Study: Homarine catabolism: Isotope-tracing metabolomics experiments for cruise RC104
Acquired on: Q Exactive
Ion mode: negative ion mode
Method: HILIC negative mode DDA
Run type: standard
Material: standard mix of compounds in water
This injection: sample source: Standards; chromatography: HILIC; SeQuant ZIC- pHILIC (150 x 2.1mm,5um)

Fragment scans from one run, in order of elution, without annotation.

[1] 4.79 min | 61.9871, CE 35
61.987:1000 / 61.995:309 / 60.992:5

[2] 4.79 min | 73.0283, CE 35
73.028:1000

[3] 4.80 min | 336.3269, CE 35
336.328:1000 / 58.029:49 / 274.979:17 / 219.279:17 / 317.662:17 / 72.949:17 / 272.929:16 / 158.163:15 / 75.873:15 / 183.782:15 / 91.036:15 / 174.823:15 / 189.106:14 / 73.027:13

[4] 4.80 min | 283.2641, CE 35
283.264:1000

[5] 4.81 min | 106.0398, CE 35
106.040:1000 / 65.013:128 / 64.018:110 / 59.995:12 / 63.018:9 / 56.006:9 / 53.011:8

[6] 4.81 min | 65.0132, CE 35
65.013:1000 / 52.386:11 / 59.943:9 / 56.018:9

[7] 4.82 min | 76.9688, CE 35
76.969:1000 / 59.966:30 / 59.984:17

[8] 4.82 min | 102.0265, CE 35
73.028:1000 / 102.027:799 / 58.037:396 / 61.987:331 / 57.033:101

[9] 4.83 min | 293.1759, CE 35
221.154:1000 / 236.105:865 / 220.147:396 / 293.178:274 / 71.013:76 / 192.115:76 / 135.030:42

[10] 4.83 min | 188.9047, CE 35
56.995:1000 / 59.984:143 / 126.904:99 / 162.959:56 / 147.066:56 / 72.889:43 / 102.055:42 / 72.909:42

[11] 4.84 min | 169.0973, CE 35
169.097:1000 / 123.092:62 / 131.914:42 / 81.952:41 / 142.040:40 / 75.881:38 / 113.871:35 / 75.949:35 / 68.029:32

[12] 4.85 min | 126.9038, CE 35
126.904:1000

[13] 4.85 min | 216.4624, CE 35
144.008:1000 / 126.904:997 / 68.969:592 / 68.964:483 / 92.049:433 / 150.119:300 / 144.000:294 / 66.965:278 / 211.979:277 / 81.045:271 / 61.893:264 / 141.884:261 / 70.978:258

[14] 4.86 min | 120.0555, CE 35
120.056:1000 / 93.332:49 / 91.418:48 / 106.119:46 / 117.211:45 / 69.614:44 / 81.881:44 / 87.311:43 / 92.736:41 / 57.682:40 / 72.703:39 / 59.101:37

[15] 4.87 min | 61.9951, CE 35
61.987:1000 / 61.995:323

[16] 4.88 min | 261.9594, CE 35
126.904:1000 / 220.194:95

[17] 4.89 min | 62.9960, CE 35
62.996:1000

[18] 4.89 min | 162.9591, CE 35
56.995:1000 / 122.966:420 / 140.977:238 / 121.051:236 / 162.959:76 / 61.987:54 / 82.040:45 / 95.060:40

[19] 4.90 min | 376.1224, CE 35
100.985:1000 / 56.995:772 / 226.989:453 / 144.974:351 / 335.222:335 / 73.097:297 / 270.052:290 / 128.985:290 / 102.954:275 / 131.865:274 / 87.044:273 / 138.970:271

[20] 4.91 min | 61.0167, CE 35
60.992:1000

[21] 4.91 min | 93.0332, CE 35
93.033:1000 / 73.010:31 / 65.013:22 / 65.038:22 / 74.990:17 / 65.997:14 / 72.906:7 / 66.896:6 / 66.888:5

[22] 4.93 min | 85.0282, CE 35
85.028:1000 / 50.066:51

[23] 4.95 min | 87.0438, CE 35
87.044:1000 / 69.977:12 / 67.082:12

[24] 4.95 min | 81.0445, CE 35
81.045:1000 / 65.013:195 / 64.018:52

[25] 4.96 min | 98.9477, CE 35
98.948:1000 / 82.953:17 / 68.016:6

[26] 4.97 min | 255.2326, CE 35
255.233:1000 / 219.249:6

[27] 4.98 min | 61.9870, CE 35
61.987:1000 / 61.995:364

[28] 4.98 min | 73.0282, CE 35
73.028:1000

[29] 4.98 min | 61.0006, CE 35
60.992:1000

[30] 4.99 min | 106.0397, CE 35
106.040:1000 / 65.013:136 / 64.018:113 / 79.029:8 / 59.995:6
